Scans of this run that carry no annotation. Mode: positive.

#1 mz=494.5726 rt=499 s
Very strong (>50%) | 494.5721
Medium (4-15%) | 98.9834; 137.0119; 227.2015; 276.8568; 283.1684; 345.1252; 449.1823; 452.3721; 491.5370

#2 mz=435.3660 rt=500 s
Very strong (>50%) | 98.9847
Medium (4-15%) | 113.1307; 116.9963; 149.0565; 198.0151; 247.0120; 336.3080; 417.8150; 433.2900; 433.3619
Weak (<4%) | 164.9854; 197.0099; 216.9952; 268.1750; 281.0901; 409.2940; 433.2397

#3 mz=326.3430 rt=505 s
Very strong (>50%) | 326.3439
Strong (15-50%) | 284.2921
Medium (4-15%) | 123.1156; 185.0427; 279.7618; 279.8913; 285.2920; 286.3234; 324.3151

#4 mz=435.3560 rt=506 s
Very strong (>50%) | 98.9843
Strong (15-50%) | 433.3011
Medium (4-15%) | 116.9914; 178.0516; 198.0140; 204.0921; 213.0075; 214.9913; 215.9879; 229.0018; 232.9952; 242.2894; 344.8278; 351.1888
Weak (<4%) | 194.9978; 196.0002; 268.1624; 281.0940

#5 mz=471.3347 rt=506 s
Very strong (>50%) | 249.0641; 361.1985
Strong (15-50%) | 137.0116; 155.0588; 162.8983; 306.1401; 358.3481; 362.1829; 417.2483; 418.2542; 419.2366
Medium (4-15%) | 190.8993; 409.2082; 469.2501

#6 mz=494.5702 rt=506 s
Very strong (>50%) | 494.5679
Medium (4-15%) | 98.9801; 132.0661; 165.0929; 169.1593; 267.1721; 433.2601; 452.0303; 465.3793; 475.4230
Weak (<4%) | 214.9985; 334.2490; 355.2171; 399.1522; 454.3314; 478.4744

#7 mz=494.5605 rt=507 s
Very strong (>50%) | 494.5651
Medium (4-15%) | 98.9851; 339.3215; 451.0553; 474.3170
Weak (<4%) | 267.1341; 284.8093; 314.2360; 325.1622; 341.9343; 377.2588; 433.0977; 448.3478; 469.5006; 492.5392

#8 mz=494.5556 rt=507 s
Very strong (>50%) | 98.9849; 307.9218
Strong (15-50%) | 87.0444; 140.9954; 177.9289; 181.0469; 200.1267; 203.1229; 216.1673; 268.1791; 295.1787; 307.1033; 435.3589; 443.5295; 491.2068; 492.5552
Medium (4-15%) | 380.8304

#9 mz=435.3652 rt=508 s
Very strong (>50%) | 98.9847
Medium (4-15%) | 116.9949; 178.8361; 196.9828; 197.0089; 210.1165; 213.0148; 232.9955; 247.0161; 433.2964
Weak (<4%) | 184.8850; 195.9997; 197.9888; 209.9135; 228.9980; 230.9933; 336.9582; 433.3587

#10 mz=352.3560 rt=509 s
Very strong (>50%) | 352.3596
Strong (15-50%) | 184.0733
Medium (4-15%) | 83.0723; 138.1331; 194.1102; 195.1152; 209.1736; 235.0384; 280.2672; 287.1478; 288.9903; 346.9607; 350.2010

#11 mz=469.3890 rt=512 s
Very strong (>50%) | 466.5351; 467.5405; 469.3880
Medium (4-15%) | 80.0219; 107.9612; 137.0533; 184.8934; 208.9102; 225.0431; 239.1638; 240.2385; 256.2704; 292.3327; 384.7395; 407.2387; 467.2391; 467.2984; 467.3397

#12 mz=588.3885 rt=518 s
Very strong (>50%) | 227.2040; 588.3910
Strong (15-50%) | 87.0416; 228.2061; 585.9104; 586.4062
Medium (4-15%) | 83.0852; 117.0917; 133.0865; 161.1178; 217.0360; 269.2540; 330.7028; 346.1886; 359.2780; 485.3220; 523.7777; 586.0549

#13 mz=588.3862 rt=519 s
Very strong (>50%) | 227.2039; 588.3854
Strong (15-50%) | 87.0454; 89.0612; 199.1646; 364.7287; 558.0233; 585.9058; 586.0533; 586.4099
Medium (4-15%) | 175.0958; 175.1301; 204.1403; 228.2014; 255.2333; 334.0768; 389.2471; 573.5529

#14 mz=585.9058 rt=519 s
Very strong (>50%) | 227.2028; 585.9096
Strong (15-50%) | 228.2031; 582.8671
Medium (4-15%) | 101.0969; 103.0400; 117.0952; 139.1093; 160.1271; 174.0695; 175.1363; 182.9686; 255.1202; 284.8182; 485.2853; 565.3766; 583.3658; 583.9293

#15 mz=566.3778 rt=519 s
Very strong (>50%) | 566.3708
Strong (15-50%) | 227.2018; 282.2794; 310.3138
Medium (4-15%) | 100.0853; 115.0738; 158.1191; 257.1802; 310.2883; 311.3124; 327.3348; 359.2839; 377.2102; 428.3618; 433.3766; 470.3228; 563.9142; 564.5452

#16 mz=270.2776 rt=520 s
Very strong (>50%) | 85.1013; 137.0954; 182.0585; 186.1269; 228.1220; 243.1596
Strong (15-50%) | 85.0644; 99.0425; 99.1177; 119.0803; 178.1609; 195.1359; 211.0896; 253.0077

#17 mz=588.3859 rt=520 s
Very strong (>50%) | 588.3881
Strong (15-50%) | 87.0424; 115.1126; 227.1986; 586.3828; 586.4107
Medium (4-15%) | 81.0333; 101.0928; 117.0898; 173.1550; 207.1274; 287.9608; 310.3136; 424.9297; 470.2587; 528.3552; 552.6984; 585.9055

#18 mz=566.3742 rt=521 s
Very strong (>50%) | 566.3764
Strong (15-50%) | 227.1994; 282.2819
Medium (4-15%) | 157.1230; 214.1514; 228.2070; 288.0554; 310.3065; 311.3216; 327.3435; 423.8059; 563.3765; 563.8867; 564.3641
Weak (<4%) | 175.1338; 233.1801; 298.2703; 555.3809

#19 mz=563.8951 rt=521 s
Very strong (>50%) | 227.2019; 282.2812; 310.3145; 561.3231
Strong (15-50%) | 89.0594; 175.1338; 226.9248; 262.9571; 273.1906; 283.2748; 299.3049; 328.3395; 514.3556; 561.2856; 561.3956
Medium (4-15%) | 183.1659; 309.3351; 367.0523

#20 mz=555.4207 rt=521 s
Very strong (>50%) | 555.4269
Strong (15-50%) | 87.0443; 227.1977; 553.3310
Medium (4-15%) | 147.1200; 157.1245; 204.1263; 215.1628; 225.0434; 228.1830; 283.2778; 299.0577; 402.7525; 455.1378; 535.3245; 535.4729; 552.5179; 553.8593

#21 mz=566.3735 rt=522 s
Very strong (>50%) | 566.3748
Strong (15-50%) | 227.1993; 310.3090
Medium (4-15%) | 173.1548; 175.1372; 227.0039; 228.2059; 233.1719; 281.2965; 282.2836; 282.9418; 283.2788; 309.3398; 327.3378; 464.8001; 563.3790; 563.9000; 564.3873

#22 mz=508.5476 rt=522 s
Very strong (>50%) | 508.5476
Strong (15-50%) | 506.5196
Medium (4-15%) | 89.0610; 95.0430; 117.0900; 159.0832; 163.9040; 227.2130; 231.1607; 253.2402; 254.2476; 256.2842; 262.2261; 300.3199; 449.2042; 505.2791; 506.3612; 506.9127

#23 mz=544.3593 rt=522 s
Very strong (>50%) | 544.3570
Strong (15-50%) | 227.2050
Medium (4-15%) | 85.0983; 87.0443; 89.0625; 107.9680; 133.0900; 158.1247; 158.9409; 175.1345; 186.1189; 206.9899; 227.1356; 228.1991; 307.1360; 319.1050; 390.2668; 541.5405

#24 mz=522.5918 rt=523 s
Very strong (>50%) | 190.9027; 216.1367; 227.1966; 228.2137; 243.1153; 404.2461
Strong (15-50%) | 133.0858; 143.0941; 157.1185; 167.0663; 208.9133; 284.8117; 308.9458; 327.1783; 403.2805; 477.8196; 498.0114; 519.2840

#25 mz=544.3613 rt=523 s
Very strong (>50%) | 544.3603
Strong (15-50%) | 115.0753; 227.2018
Medium (4-15%) | 111.0503; 117.0968; 175.1396; 190.8991; 227.1748; 227.7704; 228.2105; 240.8392; 267.1823; 291.2282; 299.2621; 344.7617; 495.2776; 541.5420; 542.4055

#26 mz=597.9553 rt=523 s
Very strong (>50%) | 115.0765; 117.0949
Strong (15-50%) | 101.0720; 115.1085; 185.1418; 243.1727; 287.1788; 294.2508; 299.7386; 307.2513; 327.2025; 328.3600; 347.2916; 355.0679; 452.7354; 554.4333; 581.4620; 594.5836

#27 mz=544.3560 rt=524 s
Very strong (>50%) | 544.3639
Strong (15-50%) | 215.1458; 302.7143
Medium (4-15%) | 123.1143; 131.0348; 146.9093; 190.9014; 191.1109; 227.2009; 261.1741; 263.2102; 273.1827; 283.2703; 305.2393; 358.0635; 409.2700; 501.2373; 542.3516

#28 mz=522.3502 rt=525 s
Very strong (>50%) | 190.9038; 324.9417; 479.3148; 522.3506
Strong (15-50%) | 115.0235; 155.0204; 227.1809; 255.2401; 268.1942; 283.1982; 289.1648; 301.0681; 345.8150; 358.7030; 409.3557; 435.1792; 477.4652; 518.1373

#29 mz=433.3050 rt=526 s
Very strong (>50%) | 98.9848
Strong (15-50%) | 116.9950; 433.3006
Medium (4-15%) | 151.0235; 158.1070; 179.0030; 180.9785; 181.0016; 184.0032; 195.0040; 197.0125; 198.9940; 214.9879; 217.0081; 232.0951; 267.1003; 269.0775; 431.3512

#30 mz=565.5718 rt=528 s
Very strong (>50%) | 565.5732
Strong (15-50%) | 282.2780; 299.3028; 309.3263; 310.3110; 562.3325; 563.3903
Medium (4-15%) | 157.1225; 164.1143; 190.9018; 281.2686; 281.2964; 283.1657; 311.2959; 317.9871; 556.3568; 562.4053; 563.3372

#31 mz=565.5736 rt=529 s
Very strong (>50%) | 310.3102; 565.5664
Strong (15-50%) | 281.2947; 282.2819; 283.2896; 309.3282; 311.3163; 563.3782
Medium (4-15%) | 99.0788; 101.0935; 227.0955; 233.1730; 299.2855; 299.3094; 300.3143; 327.2985; 404.3406; 562.3935

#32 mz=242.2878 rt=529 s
Very strong (>50%) | 242.2846
Medium (4-15%) | 85.1016
Weak (<4%) | 155.1039; 182.0498; 224.1667

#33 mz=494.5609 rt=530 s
Very strong (>50%) | 494.5667
Strong (15-50%) | 98.9847
Medium (4-15%) | 84.0427; 97.0274; 270.3106; 492.4419
Weak (<4%) | 86.1043; 190.9018; 193.0262; 243.2857; 283.1732; 367.3057; 431.8277; 451.3754; 466.8437; 477.4715; 492.5186; 492.7671

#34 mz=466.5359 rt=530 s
Very strong (>50%) | 466.5389
Medium (4-15%) | 102.0646; 184.1704; 207.0343; 223.0699; 225.0597; 227.2028; 230.2504; 243.2868; 249.1462; 267.1579; 304.1536; 323.2826; 350.7322; 362.3464; 421.0974; 422.3492

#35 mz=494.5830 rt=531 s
Very strong (>50%) | 98.9862
Strong (15-50%) | 190.8987; 195.8406; 242.2892; 269.2946; 307.1085; 310.1073; 327.1072; 347.3376; 357.1452; 421.2370; 437.3586; 439.2260; 453.3481; 473.4571; 475.2500; 491.4465; 492.5555

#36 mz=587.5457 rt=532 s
Very strong (>50%) | 587.5522
Strong (15-50%) | 291.2232; 559.0130; 585.4429; 586.0435
Medium (4-15%) | 87.0444; 114.0542; 157.1212; 175.1296; 221.1509; 245.1508; 284.8150; 411.9340; 457.3511; 500.6809; 527.3868; 558.0068; 585.2995

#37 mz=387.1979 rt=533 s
Very strong (>50%) | 387.1971
Strong (15-50%) | 385.2538
Medium (4-15%) | 143.1227; 209.9825; 232.0881; 308.0567; 339.3528; 341.1369; 341.1923; 385.2966; 385.3265

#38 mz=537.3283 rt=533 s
Very strong (>50%) | 282.2806
Strong (15-50%) | 281.3091; 535.3334
Medium (4-15%) | 93.0685; 115.0798; 117.0920; 198.9081; 209.0052; 253.0419; 300.3094; 311.3288; 365.0596; 366.1695; 371.0837; 419.2552; 421.2409; 428.0226; 477.2655

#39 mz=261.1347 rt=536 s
Very strong (>50%) | 261.1317
Medium (4-15%) | 121.0643; 206.1115; 231.0347; 242.8665; 245.1665

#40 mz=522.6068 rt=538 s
Very strong (>50%) | 190.9022; 208.9102
Strong (15-50%) | 98.9891; 114.9282; 133.0864; 139.0726; 188.9110; 221.0825; 223.0711; 290.8307; 309.7956; 387.2380; 429.2915; 487.9112; 507.4023; 508.4116; 519.3095; 520.5923

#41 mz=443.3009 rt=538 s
Very strong (>50%) | 167.0699; 227.0208; 362.6825; 399.2600; 404.3008; 425.2605; 441.2943
Strong (15-50%) | 135.1025; 163.0006; 165.0870; 177.0888; 225.0424; 245.1148; 266.8565; 292.8417; 427.2427; 427.3078; 440.5011

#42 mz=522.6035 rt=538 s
Very strong (>50%) | 522.5980
Strong (15-50%) | 190.9016
Medium (4-15%) | 308.8499; 520.6025
Weak (<4%) | 89.0618; 208.9020; 219.8822; 290.8255; 337.1269; 359.3187; 374.8355; 459.3976; 460.3110; 461.0026; 468.6932; 494.4089; 499.8490; 509.3613

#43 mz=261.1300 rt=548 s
Very strong (>50%) | 261.1305
Medium (4-15%) | 107.0640; 231.0267; 244.1718; 246.0439

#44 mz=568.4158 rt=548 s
Very strong (>50%) | 282.2806; 310.3124; 565.5677
Strong (15-50%) | 281.2965; 283.2840; 309.3310; 311.3148; 566.5698
Medium (4-15%) | 117.0895; 175.1373; 233.1707; 284.2843; 299.3062; 300.3100; 327.3353
Weak (<4%) | 280.2656; 328.3381; 566.3292

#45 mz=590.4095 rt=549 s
Very strong (>50%) | 587.5539; 588.5499; 590.4058
Strong (15-50%) | 310.3075
Medium (4-15%) | 81.0297; 87.0461; 117.0953; 127.1210; 166.1263; 201.1451; 215.1450; 237.0997; 267.1807; 274.0789; 309.3399; 587.4645; 588.3913; 588.8898

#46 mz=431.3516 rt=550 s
Very strong (>50%) | 98.9845; 167.0721; 431.3580
Strong (15-50%) | 165.0537; 167.0513; 207.1050; 429.2909
Medium (4-15%) | 81.0709; 85.1023; 137.1378; 176.0747; 193.0828; 209.1231; 248.1472; 319.2381; 385.3402; 401.1506; 429.3712

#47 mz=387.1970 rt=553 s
Very strong (>50%) | 93.0686; 120.9721; 191.0003; 385.2834
Strong (15-50%) | 81.0308; 97.0987; 178.8692; 303.1537; 322.3017; 339.3440; 339.3654; 341.1782; 341.2050; 385.3419

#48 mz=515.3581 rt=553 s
Very strong (>50%) | 515.3580
Medium (4-15%) | 90.9789; 157.1038; 167.0644; 171.1352; 186.9313; 190.9030; 230.2547; 239.1000; 264.1658; 308.8410; 309.8697; 338.2278; 353.8589; 411.2804; 469.3162; 512.3812; 513.2629

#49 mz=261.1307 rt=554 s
Very strong (>50%) | 261.1314
Medium (4-15%) | 107.0651; 123.0438; 173.8018; 231.0249; 246.0552

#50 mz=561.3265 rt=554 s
Very strong (>50%) | 282.2784; 310.3127; 559.3806; 561.3274
Strong (15-50%) | 299.3026; 559.5144
Medium (4-15%) | 190.9051; 202.1274; 208.9173; 281.3002; 291.2350; 309.3217; 310.2477; 311.3146; 327.3455; 347.1567; 462.5183; 536.3615

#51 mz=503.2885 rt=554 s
Very strong (>50%) | 503.2814
Strong (15-50%) | 457.2471
Medium (4-15%) | 101.0946; 148.1178; 168.0747; 233.1866; 291.8241; 375.3223; 421.2204; 456.9143; 501.2141; 501.3731

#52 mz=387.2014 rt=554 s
Very strong (>50%) | 385.2574; 387.1997
Medium (4-15%) | 149.0532; 175.1134; 177.1306; 190.8999; 190.9638; 230.1254; 245.1356; 245.8279; 270.0284; 283.1617; 322.8292; 339.3509; 341.1991; 371.2248; 385.1796

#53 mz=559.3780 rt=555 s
Very strong (>50%) | 559.3838
Strong (15-50%) | 87.0454; 124.0836; 190.9026; 302.0555; 515.3284; 539.4519; 556.3658
Medium (4-15%) | 115.0738; 157.1156; 203.1273; 240.1215; 315.1963; 338.3497; 352.8037; 540.3000; 556.3995; 556.8768

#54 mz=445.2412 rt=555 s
Very strong (>50%) | 445.2434
Strong (15-50%) | 443.3055; 443.3353
Medium (4-15%) | 81.0349; 147.1199; 181.9482; 223.0643; 241.0074; 340.8187; 341.1924; 371.2209; 399.2281; 400.0883; 424.3323; 429.0764; 443.2633
Weak (<4%) | 276.1146; 353.2310

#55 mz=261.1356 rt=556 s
Very strong (>50%) | 90.9801; 99.0789; 163.0766; 205.1183; 221.1515

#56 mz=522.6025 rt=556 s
Very strong (>50%) | 522.6004
Strong (15-50%) | 190.9018
Medium (4-15%) | 188.9088; 191.0070; 192.9057; 255.2335; 290.8290; 295.2640; 309.8470; 321.2429; 362.8144; 381.2948; 397.2384; 471.2770; 519.3053; 520.5568
Weak (<4%) | 209.9108; 521.0228

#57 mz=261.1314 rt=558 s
Very strong (>50%) | 261.1306
Medium (4-15%) | 175.1119
Weak (<4%) | 134.8744; 146.9137; 164.1098; 176.0126; 231.0337; 246.0583

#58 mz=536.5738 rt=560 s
Very strong (>50%) | 282.2807
Strong (15-50%) | 281.2967; 299.3108
Medium (4-15%) | 80.9482; 87.0454; 141.1741; 198.9096; 212.2102; 223.0698; 283.2871; 284.2989; 295.1062; 316.9258; 325.8130; 355.0695; 421.2262; 534.3454; 534.5748

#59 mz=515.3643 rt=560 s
Very strong (>50%) | 157.0998; 191.9054; 290.8076; 306.8362; 344.7540; 383.3636; 428.2749; 437.4282; 469.3318; 513.3274; 513.4188
Strong (15-50%) | 90.9756; 190.9017; 208.9211; 231.2070; 249.1094; 381.3367; 471.7432

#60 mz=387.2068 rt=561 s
Very strong (>50%) | 341.1911; 385.2550
Strong (15-50%) | 168.0727; 205.2001; 220.8411; 273.0218; 283.1635; 339.2433; 342.1929; 382.9486

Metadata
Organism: Homo sapiens
Instrument: maXis
Study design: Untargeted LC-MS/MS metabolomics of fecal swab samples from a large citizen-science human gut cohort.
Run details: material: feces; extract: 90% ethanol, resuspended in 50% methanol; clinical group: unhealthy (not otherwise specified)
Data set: AmericanGut3K dataset
